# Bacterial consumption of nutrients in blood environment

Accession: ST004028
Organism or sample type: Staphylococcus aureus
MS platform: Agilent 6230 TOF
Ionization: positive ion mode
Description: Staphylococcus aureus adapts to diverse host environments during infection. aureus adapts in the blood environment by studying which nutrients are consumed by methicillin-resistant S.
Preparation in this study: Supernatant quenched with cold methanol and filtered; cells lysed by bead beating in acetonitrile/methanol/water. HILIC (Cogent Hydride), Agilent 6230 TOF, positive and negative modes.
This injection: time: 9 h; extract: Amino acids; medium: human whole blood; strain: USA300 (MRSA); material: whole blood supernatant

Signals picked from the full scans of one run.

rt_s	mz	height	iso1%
64	414.268	2.8e5	-
64	429.247	2.6e5	30
64	163.087	2.5e5	-
64	146.070	1.8e5	-
64	180.102	1.2e5	-
64	426.185	6.2e4	-
64	405.208	5.1e4	-
64	326.309	4.0e4	-
65	394.205	1.0e5	-
65	460.346	8.8e4	-
65	743.455	7.0e4	52
65	281.170	6.3e4	-
65	337.214	4.0e4	-
66	398.247	1.6e6	-
66	399.255	4.5e5	-
66	394.294	3.3e5	-
66	773.495	3.0e5	48
66	421.325	7.8e4	-
66	249.116	5.9e4	-
66	269.124	5.0e4	-
66	280.262	4.2e4	-
67	505.416	1.9e6	35
67	338.346	1.1e6	27
67	369.356	2.6e5	30
67	449.353	9.3e4	-
67	223.084	8.3e4	-
67	199.180	7.9e4	-
67	197.157	6.7e4	-
67	310.314	6.2e4	-
67	202.146	5.0e4	-
67	351.221	4.8e4	-
67	264.095	4.3e4	-
67	217.184	4.2e4	-
68	353.230	3.4e5	22
68	228.199	1.6e5	-
68	425.143	1.4e5	-
68	387.187	1.0e5	26
68	432.243	9.0e4	-
68	336.328	7.8e4	26
68	355.285	5.4e4	28
68	329.235	5.0e4	-
68	208.101	4.7e4	-
68	244.195	4.4e4	-
68	307.251	4.3e4	-
69	404.211	3.8e5	24
69	584.266	1.7e5	-
69	357.281	6.8e4	-
69	410.179	5.3e4	-
69	350.324	4.0e4	-
70	286.148	3.5e5	-
70	450.326	2.3e5	-
70	317.139	2.1e5	18
70	593.337	1.9e5	38
70	432.312	9.2e4	33
70	260.042	5.7e4	-
70	313.235	5.3e4	-
71	163.087	2.4e5	-
71	595.352	1.7e5	36
71	339.122	1.6e5	-
71	371.244	8.0e4	24
71	415.301	6.6e4	-
71	355.102	6.1e4	-
71	229.139	4.9e4	-
72	122.093	8.6e5	9
72	180.103	1.2e5	-
72	471.109	1.1e5	-
72	415.047	9.2e4	20
72	473.108	7.4e4	25
73	105.090	7.9e5	-
73	295.291	4.0e5	18
73	516.248	2.7e5	43
73	143.119	2.3e5	10
73	133.119	9.6e4	-
73	178.126	8.6e4	-
73	186.061	6.3e4	-
73	127.112	6.0e4	-
73	109.101	5.5e4	-
73	287.228	5.2e4	-
73	166.091	4.0e4	-
73	538.343	3.9e4	43
74	792.606	2.1e5	56
74	145.123	7.9e4	-
74	173.085	6.2e4	-
74	113.097	5.5e4	-
75	152.072	1.4e5	-
75	371.147	1.3e5	-
75	174.116	6.8e4	-
75	472.308	6.5e4	-
75	278.215	4.6e4	-
75	664.332	3.9e4	-
76	183.082	3.1e5	-
76	440.135	3.0e5	19
76	418.155	1.3e5	22
76	456.109	1.2e5	19
76	312.234	1.0e5	-
76	399.132	5.2e4	-
76	378.200	5.0e4	-
76	241.127	4.7e4	-
77	394.273	7.6e4	-
77	592.268	4.7e4	-
77	175.111	4.7e4	-
77	472.157	4.0e4	-
78	287.105	4.4e5	16
78	265.122	2.0e5	-
78	303.079	1.9e5	16
78	385.224	6.2e4	-
79	111.117	6.8e5	9
79	467.179	2.0e5	24
79	170.156	1.9e5	-
79	220.121	1.6e5	15
79	132.066	1.1e5	-
79	187.171	1.0e5	-
79	483.154	8.0e4	-
79	537.398	7.2e4	-
79	445.197	6.4e4	-
79	177.054	5.8e4	-
80	69.070	9.7e4	-
80	243.138	7.4e4	-
80	366.064	7.1e4	-
80	350.092	4.8e4	-
81	176.096	5.8e4	-
81	364.189	5.0e4	-
81	342.208	4.8e4	-
82	130.051	2.6e6	7
82	188.095	1.5e6	10
82	171.079	6.3e5	-
82	79.990	2.3e5	-
82	97.005	1.4e5	-
82	190.109	1.1e5	-
82	84.045	1.0e5	-
82	245.132	9.4e4	17
82	138.034	6.8e4	-
82	121.016	5.5e4	-
83	211.147	1.9e5	15
83	131.106	8.0e4	-
83	287.157	6.3e4	-
84	229.116	1.2e5	14
84	269.190	4.4e4	-
85	146.118	1.6e5	-
85	73.065	9.5e4	-
85	135.105	5.8e4	-
86	117.091	7.6e6	-
86	84.081	6.6e5	7
86	160.134	2.3e5	-
86	133.087	2.3e5	-
86	89.062	2.0e5	-
86	147.104	1.8e5	-
86	75.079	1.4e5	-
86	133.116	1.1e5	-
86	353.129	5.9e4	-
87	537.538	4.6e4	41
87	666.689	4.4e4	49
87	538.341	4.1e4	-
87	269.105	3.9e4	-
88	197.131	1.7e5	13
88	259.098	5.0e4	16
89	129.122	3.6e5	-
89	195.091	1.6e5	11
90	116.105	6.6e4	-
91	440.217	5.9e4	37
91	605.145	5.4e4	25
92	130.159	1.4e7	10
92	367.242	8.2e5	27
92	426.362	6.5e5	27
92	188.202	2.7e5	-
92	448.345	1.8e5	32
92	428.376	1.5e5	31
92	192.035	1.4e5	-
92	261.128	1.1e5	-
92	411.051	7.0e4	-
92	450.359	6.7e4	29
92	368.429	6.2e4	-
92	273.171	5.7e4	-
92	478.316	5.6e4	-
92	286.278	4.3e4	-
92	177.150	4.3e4	-
92	57.070	4.3e4	-
93	171.187	7.4e5	13
93	400.346	3.5e5	26
93	424.347	3.3e5	29
93	186.223	1.6e5	14
93	328.289	1.1e5	22
93	549.082	6.3e4	20
93	272.262	5.9e4	24
93	202.219	4.6e4	-
94	144.983	2.0e5	6
94	471.109	1.0e5	25
94	55.029	4.4e4	-
94	644.566	4.3e4	48
95	59.050	1.3e7	-
95	100.077	1.9e6	-
95	119.107	1.5e6	11
95	102.092	7.9e5	7
95	88.076	5.9e5	-
95	129.102	2.1e5	-
95	121.120	1.3e5	-
95	133.119	1.0e5	-
95	148.129	8.7e4	-
95	107.106	8.1e4	-
95	145.021	5.9e4	-
